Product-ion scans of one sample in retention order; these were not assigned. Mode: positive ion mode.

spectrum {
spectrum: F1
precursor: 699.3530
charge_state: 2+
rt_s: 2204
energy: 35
420.339 <8%>
543.333 <23%>
591.635 <14%>
600.478 <100%>
633.889 <10%>
681.511 <9%>
873.518 <8%>
1085.528 <66%>
1086.602 <22%>
1199.591 <13%>
}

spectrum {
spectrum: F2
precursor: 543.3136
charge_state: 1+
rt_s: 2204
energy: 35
230.078 <100%>
341.202 <17%>
343.227 <28%>
428.319 <15%>
443.232 <30%>
443.887 <10%>
525.357 <16%>
526.328 <7%>
533.693 <7%>
534.584 <8%>
}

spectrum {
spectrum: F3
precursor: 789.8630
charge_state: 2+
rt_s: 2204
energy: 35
476.299 <11%>
552.506 <26%>
609.617 <23%>
658.797 <53%>
706.879 <13%>
715.510 <30%>
771.651 <29%>
772.543 <13%>
1103.586 <100%>
1217.645 <55%>
}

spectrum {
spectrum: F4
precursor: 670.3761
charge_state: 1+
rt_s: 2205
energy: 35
371.271 <4%>
427.130 <8%>
428.317 <4%>
486.297 <3%>
527.368 <4%>
538.287 <5%>
555.317 <100%>
556.319 <52%>
653.383 <5%>
654.421 <3%>
}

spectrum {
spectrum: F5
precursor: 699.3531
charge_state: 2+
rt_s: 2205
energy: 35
420.345 <9%>
543.508 <28%>
591.591 <19%>
600.436 <100%>
633.997 <12%>
682.378 <10%>
873.428 <9%>
1085.594 <64%>
1086.680 <15%>
1199.721 <11%>
}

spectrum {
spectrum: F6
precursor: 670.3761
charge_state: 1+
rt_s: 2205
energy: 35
359.173 <4%>
427.217 <4%>
428.257 <7%>
538.303 <5%>
539.266 <5%>
555.469 <33%>
556.317 <100%>
557.295 <69%>
654.349 <10%>
655.377 <5%>
}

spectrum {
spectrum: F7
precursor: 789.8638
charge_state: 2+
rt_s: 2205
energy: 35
263.003 <12%>
476.309 <11%>
552.491 <37%>
609.619 <26%>
658.829 <24%>
715.629 <28%>
1103.582 <100%>
1104.580 <49%>
1217.575 <32%>
1218.677 <24%>
}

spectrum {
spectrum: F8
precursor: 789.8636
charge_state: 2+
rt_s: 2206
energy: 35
545.443 <8%>
552.398 <29%>
609.437 <10%>
658.875 <12%>
715.498 <19%>
771.520 <13%>
772.748 <13%>
1006.515 <9%>
1103.532 <100%>
1217.653 <28%>
}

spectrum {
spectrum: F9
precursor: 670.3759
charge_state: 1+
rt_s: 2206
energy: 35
371.215 <3%>
427.271 <6%>
486.265 <3%>
527.318 <3%>
537.284 <3%>
538.287 <4%>
555.324 <100%>
556.274 <28%>
653.336 <5%>
654.351 <3%>
}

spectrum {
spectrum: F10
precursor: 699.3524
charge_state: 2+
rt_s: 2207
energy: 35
543.385 <20%>
591.619 <14%>
600.428 <100%>
633.797 <12%>
681.524 <14%>
758.552 <5%>
873.539 <5%>
1085.541 <64%>
1086.678 <14%>
1199.636 <12%>
}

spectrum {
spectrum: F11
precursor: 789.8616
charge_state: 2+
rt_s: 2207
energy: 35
476.179 <14%>
552.382 <29%>
609.492 <12%>
659.056 <13%>
715.374 <16%>
772.463 <8%>
1103.526 <100%>
1104.684 <8%>
1217.604 <38%>
1316.670 <13%>
}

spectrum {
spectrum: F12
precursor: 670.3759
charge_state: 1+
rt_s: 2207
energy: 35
372.457 <6%>
428.241 <7%>
429.332 <6%>
539.309 <7%>
540.458 <7%>
555.442 <32%>
556.339 <86%>
557.405 <100%>
654.464 <11%>
655.435 <9%>
}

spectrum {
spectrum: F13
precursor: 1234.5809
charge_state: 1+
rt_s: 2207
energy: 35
806.289 <31%>
921.444 <54%>
956.435 <37%>
974.453 <43%>
1034.453 <48%>
1070.403 <28%>
1088.376 <47%>
1199.508 <40%>
1216.540 <100%>
1217.623 <44%>
}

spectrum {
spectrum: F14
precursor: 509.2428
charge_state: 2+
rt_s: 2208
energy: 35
214.130 <4%>
284.046 <26%>
301.134 <27%>
359.267 <6%>
492.194 <11%>
492.933 <4%>
500.928 <20%>
717.448 <100%>
718.538 <24%>
738.441 <3%>
}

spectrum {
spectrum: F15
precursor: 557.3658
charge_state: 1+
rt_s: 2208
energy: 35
218.121 <10%>
227.162 <11%>
298.204 <10%>
331.136 <24%>
340.125 <26%>
357.283 <7%>
383.244 <24%>
411.206 <100%>
426.255 <7%>
539.184 <22%>
}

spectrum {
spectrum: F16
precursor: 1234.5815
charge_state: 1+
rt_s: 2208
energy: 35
806.399 <32%>
921.451 <61%>
956.552 <37%>
974.558 <37%>
1034.480 <59%>
1070.523 <27%>
1088.458 <41%>
1199.606 <42%>
1216.584 <100%>
1217.535 <55%>
}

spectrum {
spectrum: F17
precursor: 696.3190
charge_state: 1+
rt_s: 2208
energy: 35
496.270 <51%>
513.479 <28%>
514.361 <63%>
531.376 <44%>
583.397 <27%>
627.637 <32%>
660.298 <27%>
661.323 <53%>
678.257 <100%>
679.254 <82%>
}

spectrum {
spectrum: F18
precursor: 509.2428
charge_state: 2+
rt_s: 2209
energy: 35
284.104 <24%>
301.110 <31%>
302.171 <5%>
359.479 <8%>
492.208 <6%>
492.854 <4%>
500.993 <36%>
717.470 <100%>
718.432 <44%>
719.487 <9%>
}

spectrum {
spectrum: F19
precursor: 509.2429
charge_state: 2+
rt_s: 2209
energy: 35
214.225 <3%>
284.110 <25%>
301.081 <26%>
359.453 <6%>
492.198 <11%>
492.917 <3%>
500.760 <18%>
501.482 <3%>
717.464 <100%>
718.400 <20%>
}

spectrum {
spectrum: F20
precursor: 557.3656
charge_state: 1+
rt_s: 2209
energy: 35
218.137 <12%>
227.009 <9%>
298.106 <10%>
331.237 <25%>
340.115 <21%>
357.440 <3%>
383.199 <24%>
411.263 <100%>
539.334 <17%>
540.344 <5%>
}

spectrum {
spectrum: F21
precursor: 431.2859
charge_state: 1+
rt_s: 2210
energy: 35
212.988 <15%>
219.130 <48%>
281.146 <12%>
300.132 <29%>
314.228 <19%>
318.194 <11%>
326.205 <27%>
342.174 <14%>
367.352 <11%>
413.214 <100%>
}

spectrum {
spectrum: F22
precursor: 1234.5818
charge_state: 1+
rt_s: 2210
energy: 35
806.392 <37%>
921.429 <57%>
956.588 <37%>
974.470 <44%>
1034.478 <48%>
1070.462 <33%>
1088.499 <51%>
1199.588 <48%>
1216.471 <100%>
1217.558 <54%>
}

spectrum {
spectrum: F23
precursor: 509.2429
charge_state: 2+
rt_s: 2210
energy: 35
284.100 <26%>
301.087 <32%>
359.496 <6%>
492.230 <8%>
492.942 <5%>
500.854 <28%>
501.479 <14%>
717.433 <100%>
718.444 <44%>
719.477 <8%>
}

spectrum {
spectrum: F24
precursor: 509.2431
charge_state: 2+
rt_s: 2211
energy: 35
214.138 <3%>
284.096 <21%>
301.095 <23%>
359.397 <7%>
492.166 <12%>
492.918 <4%>
500.790 <15%>
501.476 <4%>
717.441 <100%>
718.541 <19%>
}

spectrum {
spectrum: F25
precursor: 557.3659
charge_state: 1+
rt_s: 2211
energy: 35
218.129 <10%>
227.053 <9%>
295.232 <5%>
298.161 <13%>
331.131 <24%>
340.116 <20%>
383.216 <26%>
411.188 <100%>
539.357 <12%>
540.320 <4%>
}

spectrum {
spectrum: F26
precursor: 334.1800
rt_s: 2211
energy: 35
116.037 <71%>
120.043 <7%>
141.004 <20%>
166.089 <24%>
168.931 <80%>
191.026 <6%>
218.944 <100%>
263.212 <73%>
316.087 <16%>
325.260 <5%>
}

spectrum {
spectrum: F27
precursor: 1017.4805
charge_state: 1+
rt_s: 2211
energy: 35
455.284 <51%>
505.434 <11%>
610.314 <10%>
627.371 <10%>
717.453 <100%>
721.458 <9%>
738.491 <15%>
755.366 <23%>
999.497 <14%>
1000.541 <25%>
}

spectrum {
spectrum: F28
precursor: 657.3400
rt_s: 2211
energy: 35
245.135 <60%>
299.089 <38%>
300.072 <14%>
367.170 <14%>
384.162 <21%>
385.264 <16%>
412.144 <100%>
413.190 <43%>
473.304 <25%>
639.383 <10%>
}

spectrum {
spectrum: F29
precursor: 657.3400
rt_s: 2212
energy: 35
245.119 <57%>
299.127 <38%>
300.169 <17%>
367.174 <14%>
384.235 <22%>
385.262 <19%>
412.183 <100%>
413.257 <44%>
473.260 <29%>
639.338 <11%>
}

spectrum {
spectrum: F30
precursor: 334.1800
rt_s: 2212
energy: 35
116.001 <50%>
141.070 <26%>
166.040 <24%>
169.034 <81%>
191.082 <6%>
219.022 <100%>
221.085 <8%>
263.159 <84%>
316.125 <23%>
324.783 <8%>
}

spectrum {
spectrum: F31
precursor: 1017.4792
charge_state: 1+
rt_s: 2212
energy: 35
438.303 <8%>
455.255 <56%>
505.371 <9%>
610.349 <13%>
717.397 <100%>
721.440 <11%>
738.366 <21%>
755.320 <23%>
999.467 <14%>
1000.438 <25%>
}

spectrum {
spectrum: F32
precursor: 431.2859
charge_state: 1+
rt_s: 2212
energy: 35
213.110 <14%>
219.139 <59%>
281.236 <9%>
300.105 <15%>
314.112 <14%>
318.106 <8%>
326.178 <38%>
342.140 <12%>
395.215 <8%>
413.234 <100%>
}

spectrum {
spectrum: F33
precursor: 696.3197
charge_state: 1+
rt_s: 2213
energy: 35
468.180 <31%>
496.284 <51%>
513.546 <30%>
514.371 <51%>
531.290 <48%>
627.022 <44%>
660.375 <35%>
661.318 <52%>
678.473 <100%>
679.404 <81%>
}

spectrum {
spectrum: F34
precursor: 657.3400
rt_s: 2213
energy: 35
245.161 <62%>
299.089 <31%>
300.169 <22%>
367.188 <15%>
384.213 <29%>
385.274 <19%>
412.188 <100%>
413.301 <56%>
473.353 <43%>
639.353 <13%>
}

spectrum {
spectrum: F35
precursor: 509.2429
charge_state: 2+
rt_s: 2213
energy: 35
284.044 <25%>
285.141 <4%>
301.107 <29%>
302.188 <4%>
359.442 <6%>
492.157 <8%>
492.914 <6%>
500.936 <30%>
717.430 <100%>
718.427 <35%>
}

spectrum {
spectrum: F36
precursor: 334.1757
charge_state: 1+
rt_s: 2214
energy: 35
115.991 <78%>
141.008 <7%>
166.062 <9%>
169.024 <26%>
191.083 <4%>
219.047 <100%>
221.130 <4%>
263.203 <23%>
316.212 <13%>
325.267 <5%>
}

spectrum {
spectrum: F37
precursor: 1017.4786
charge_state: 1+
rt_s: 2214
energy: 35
455.384 <59%>
505.400 <11%>
610.301 <14%>
700.431 <10%>
717.407 <100%>
721.461 <11%>
738.423 <26%>
755.370 <28%>
999.649 <18%>
1000.626 <32%>
}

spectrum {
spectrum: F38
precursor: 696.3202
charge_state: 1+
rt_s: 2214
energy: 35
496.235 <62%>
514.263 <68%>
531.302 <61%>
626.948 <50%>
627.702 <65%>
643.281 <36%>
660.340 <44%>
661.305 <80%>
678.390 <95%>
679.354 <100%>
}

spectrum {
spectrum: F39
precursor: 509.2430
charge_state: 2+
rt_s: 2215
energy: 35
214.077 <3%>
284.084 <26%>
285.049 <3%>
301.096 <33%>
302.087 <5%>
359.480 <5%>
492.557 <13%>
500.959 <31%>
717.423 <100%>
718.458 <34%>
}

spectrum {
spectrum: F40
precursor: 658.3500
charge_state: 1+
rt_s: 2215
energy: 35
245.095 <59%>
246.196 <17%>
300.123 <31%>
385.228 <28%>
412.355 <24%>
413.219 <100%>
414.233 <31%>
473.288 <63%>
474.354 <35%>
640.393 <17%>
}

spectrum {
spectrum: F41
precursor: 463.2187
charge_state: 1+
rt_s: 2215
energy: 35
169.030 <14%>
231.036 <10%>
263.216 <7%>
277.186 <100%>
280.194 <12%>
295.094 <16%>
298.203 <63%>
392.287 <46%>
444.278 <9%>
445.307 <32%>
}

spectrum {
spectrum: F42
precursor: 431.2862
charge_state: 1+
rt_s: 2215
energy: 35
219.132 <31%>
300.191 <71%>
318.238 <32%>
342.081 <54%>
367.223 <41%>
395.251 <27%>
412.430 <20%>
413.327 <100%>
414.339 <30%>
421.903 <24%>
}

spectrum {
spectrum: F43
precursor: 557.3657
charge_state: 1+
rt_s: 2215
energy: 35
218.099 <12%>
227.044 <10%>
298.202 <13%>
331.175 <27%>
340.181 <20%>
383.246 <23%>
411.201 <100%>
412.213 <26%>
539.351 <16%>
540.340 <11%>
}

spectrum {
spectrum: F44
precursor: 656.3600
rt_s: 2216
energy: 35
228.120 <6%>
245.157 <36%>
299.154 <39%>
367.208 <4%>
384.302 <24%>
394.236 <5%>
395.236 <6%>
412.162 <100%>
509.313 <3%>
638.379 <4%>
}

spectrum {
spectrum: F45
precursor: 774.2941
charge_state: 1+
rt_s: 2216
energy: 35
464.164 <27%>
540.276 <9%>
558.198 <40%>
575.265 <54%>
576.254 <45%>
593.357 <100%>
738.339 <10%>
739.313 <11%>
756.224 <26%>
757.301 <18%>
}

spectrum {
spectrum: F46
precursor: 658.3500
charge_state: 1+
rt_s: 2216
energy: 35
245.121 <60%>
246.184 <18%>
300.111 <26%>
385.287 <36%>
412.372 <25%>
413.228 <100%>
414.314 <36%>
473.296 <78%>
474.297 <46%>
540.204 <19%>
}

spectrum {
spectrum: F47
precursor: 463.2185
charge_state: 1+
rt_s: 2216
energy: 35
168.999 <16%>
227.192 <6%>
231.155 <12%>
277.149 <100%>
280.234 <10%>
295.101 <17%>
298.145 <63%>
392.262 <44%>
444.179 <6%>
445.252 <34%>
}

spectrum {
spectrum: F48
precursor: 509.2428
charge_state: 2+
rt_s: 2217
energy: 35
284.142 <23%>
285.105 <4%>
301.085 <24%>
302.214 <5%>
359.212 <4%>
492.492 <13%>
500.879 <31%>
717.441 <100%>
718.462 <34%>
842.466 <4%>
}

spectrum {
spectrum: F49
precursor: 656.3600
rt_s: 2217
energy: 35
228.117 <6%>
245.197 <41%>
299.172 <46%>
367.322 <5%>
384.321 <23%>
394.190 <5%>
395.188 <5%>
412.162 <100%>
509.317 <4%>
638.435 <4%>
}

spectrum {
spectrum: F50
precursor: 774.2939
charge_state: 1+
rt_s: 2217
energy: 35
447.245 <11%>
464.240 <25%>
540.121 <10%>
558.227 <48%>
575.286 <63%>
576.256 <39%>
593.258 <100%>
739.334 <10%>
756.360 <17%>
757.323 <21%>
}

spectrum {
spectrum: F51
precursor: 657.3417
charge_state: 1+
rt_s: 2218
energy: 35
245.133 <52%>
300.110 <28%>
367.125 <19%>
385.274 <33%>
412.417 <18%>
413.228 <86%>
414.170 <27%>
473.274 <100%>
474.250 <39%>
540.246 <29%>
}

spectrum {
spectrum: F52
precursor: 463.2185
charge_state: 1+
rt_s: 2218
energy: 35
168.957 <18%>
231.139 <14%>
277.121 <100%>
280.073 <13%>
295.131 <18%>
298.154 <72%>
392.239 <44%>
417.266 <9%>
444.333 <12%>
445.230 <36%>
}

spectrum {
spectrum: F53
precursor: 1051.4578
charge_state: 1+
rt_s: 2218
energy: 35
637.308 <22%>
703.310 <52%>
720.272 <93%>
721.357 <36%>
738.327 <62%>
916.375 <62%>
917.428 <33%>
934.376 <74%>
1033.428 <100%>
1034.490 <28%>
}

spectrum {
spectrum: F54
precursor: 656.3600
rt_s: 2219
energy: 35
228.059 <7%>
245.119 <38%>
299.103 <39%>
358.199 <3%>
367.221 <6%>
384.224 <25%>
394.275 <5%>
395.232 <4%>
412.181 <100%>
638.330 <5%>
}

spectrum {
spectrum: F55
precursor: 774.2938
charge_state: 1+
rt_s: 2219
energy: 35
446.163 <11%>
464.244 <26%>
540.318 <12%>
558.214 <45%>
575.307 <64%>
576.230 <38%>
593.349 <100%>
739.359 <12%>
756.341 <18%>
757.310 <20%>
}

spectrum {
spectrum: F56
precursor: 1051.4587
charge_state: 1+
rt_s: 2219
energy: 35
637.372 <22%>
703.257 <51%>
720.275 <76%>
721.229 <44%>
738.367 <71%>
916.392 <63%>
917.486 <28%>
934.483 <69%>
1015.643 <15%>
1033.413 <100%>
}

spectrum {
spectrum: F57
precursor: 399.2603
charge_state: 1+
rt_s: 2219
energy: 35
215.211 <100%>
280.102 <25%>
285.307 <17%>
293.880 <20%>
353.267 <13%>
364.663 <41%>
370.390 <12%>
371.457 <12%>
381.384 <14%>
392.678 <23%>
}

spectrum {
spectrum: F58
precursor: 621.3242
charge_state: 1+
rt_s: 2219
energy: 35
261.078 <11%>
362.305 <13%>
380.230 <82%>
408.267 <8%>
485.073 <10%>
586.359 <19%>
602.479 <6%>
603.379 <100%>
604.324 <24%>
611.760 <6%>
}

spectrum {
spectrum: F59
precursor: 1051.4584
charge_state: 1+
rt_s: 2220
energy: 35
637.228 <24%>
703.369 <44%>
720.307 <78%>
721.380 <43%>
738.298 <81%>
899.370 <19%>
916.435 <52%>
917.455 <30%>
934.485 <75%>
1033.445 <100%>
}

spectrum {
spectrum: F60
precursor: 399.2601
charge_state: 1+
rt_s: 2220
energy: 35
187.197 <41%>
284.941 <39%>
300.114 <29%>
302.222 <68%>
318.881 <74%>
350.367 <65%>
355.062 <63%>
368.361 <42%>
382.284 <35%>
390.035 <100%>
}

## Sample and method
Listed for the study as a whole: food metagenome, blank sample
MS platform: LTQ-FT (Thermo Fisher Scientific)
Sample: food: Natto; organism: food metagenome
Dataset: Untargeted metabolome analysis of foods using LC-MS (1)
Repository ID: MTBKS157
